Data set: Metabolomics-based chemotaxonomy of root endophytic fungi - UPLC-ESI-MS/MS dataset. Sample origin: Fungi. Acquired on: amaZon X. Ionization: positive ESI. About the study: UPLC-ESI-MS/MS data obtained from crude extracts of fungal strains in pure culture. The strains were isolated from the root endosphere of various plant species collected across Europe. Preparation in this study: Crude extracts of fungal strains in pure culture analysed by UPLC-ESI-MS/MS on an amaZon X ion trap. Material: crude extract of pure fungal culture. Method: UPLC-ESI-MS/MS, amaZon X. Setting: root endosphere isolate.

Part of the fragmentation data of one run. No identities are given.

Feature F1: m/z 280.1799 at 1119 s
|MZ|int|
|-----|-----|
|276.894|765|
|275.923|2500|
|264.847|491|
|262.031|547|
|260.812|522|
|259.801|1028|
|257.995|567|
|252.030|480|
|230.047|512|
|189.042|495|
|182.052|1449|
|181.103|900|
|180.040|10000|
|179.084|484|
|178.009|496|
|153.032|515|
|148.050|583|
|138.075|551|

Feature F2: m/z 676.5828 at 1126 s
|MZ|int|
|-----|-----|
|668.383|1030|
|647.995|463|
|565.343|630|
|564.274|2681|
|563.285|10000|
|550.225|1152|
|549.281|4456|
|464.256|1055|
|463.212|2441|
|449.243|961|
|354.112|1208|
|351.134|836|
|350.187|4275|
|337.169|1462|
|336.149|9185|
|236.045|500|
|232.060|878|
|218.106|1224|

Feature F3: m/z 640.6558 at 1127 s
|MZ|int|
|-----|-----|
|618.833|451|
|613.273|558|
|612.389|1504|
|594.736|424|
|591.340|479|
|573.240|394|
|572.754|504|
|548.960|797|
|528.290|1050|
|527.276|3630|
|488.205|443|
|427.227|2472|
|399.116|392|
|268.159|432|
|214.103|5239|
|197.104|1129|
|196.091|10000|
|186.109|933|

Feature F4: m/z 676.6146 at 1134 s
|MZ|int|
|-----|-----|
|668.260|693|
|657.273|645|
|654.349|759|
|631.229|673|
|564.277|2308|
|563.272|9829|
|550.317|1141|
|549.236|4648|
|464.357|882|
|463.278|3203|
|449.226|1707|
|354.185|1118|
|351.163|1483|
|350.153|4236|
|337.173|2222|
|336.151|10000|
|232.089|784|
|218.111|1792|

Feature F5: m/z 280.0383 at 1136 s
|MZ|int|
|-----|-----|
|277.979|529|
|276.841|963|
|275.894|1614|
|262.158|576|
|259.050|541|
|249.172|1307|
|248.088|683|
|237.236|448|
|229.996|514|
|219.130|574|
|182.024|1636|
|181.027|833|
|180.027|10000|
|161.097|515|
|154.060|733|
|153.106|517|
|150.091|523|
|147.908|552|

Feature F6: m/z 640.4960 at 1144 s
|MZ|int|
|-----|-----|
|616.969|455|
|613.299|408|
|612.328|1754|
|597.604|274|
|591.803|366|
|569.772|297|
|529.282|347|
|528.281|988|
|527.242|5195|
|445.276|342|
|428.289|503|
|427.323|3140|
|315.187|279|
|314.168|876|
|214.110|8066|
|197.148|912|
|196.103|10000|
|186.044|800|

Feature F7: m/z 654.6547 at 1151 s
|MZ|int|
|-----|-----|
|627.298|843|
|626.307|1975|
|542.287|1875|
|541.293|2891|
|528.264|726|
|527.233|2771|
|442.216|573|
|441.235|2803|
|427.318|1047|
|314.058|665|
|228.086|3657|
|215.099|1221|
|214.116|6240|
|211.101|621|
|210.092|10000|
|197.020|1186|
|196.090|9717|
|186.112|769|

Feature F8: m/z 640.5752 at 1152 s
|MZ|int|
|-----|-----|
|615.444|381|
|613.315|255|
|612.345|1643|
|612.087|304|
|611.641|255|
|592.491|260|
|589.397|256|
|529.334|329|
|528.314|1031|
|527.251|4106|
|428.275|520|
|427.237|2827|
|412.876|319|
|314.176|482|
|214.078|3467|
|197.088|837|
|196.115|10000|
|186.078|760|

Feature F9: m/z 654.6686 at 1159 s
|MZ|int|
|-----|-----|
|641.831|632|
|634.741|771|
|627.371|740|
|626.304|2306|
|543.284|1038|
|541.289|4485|
|528.272|978|
|527.250|2651|
|459.351|693|
|441.228|3872|
|427.278|2268|
|314.181|1011|
|228.113|3420|
|214.086|5732|
|211.131|929|
|210.127|10000|
|197.080|1399|
|196.108|9697|

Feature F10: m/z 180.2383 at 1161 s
|MZ|int|
|-----|-----|
|177.954|1322|
|161.839|1907|
|160.888|1125|
|159.942|10000|
|158.932|4150|
|155.942|975|
|152.918|512|
|148.022|674|
|140.022|305|
|123.960|475|
|122.991|783|
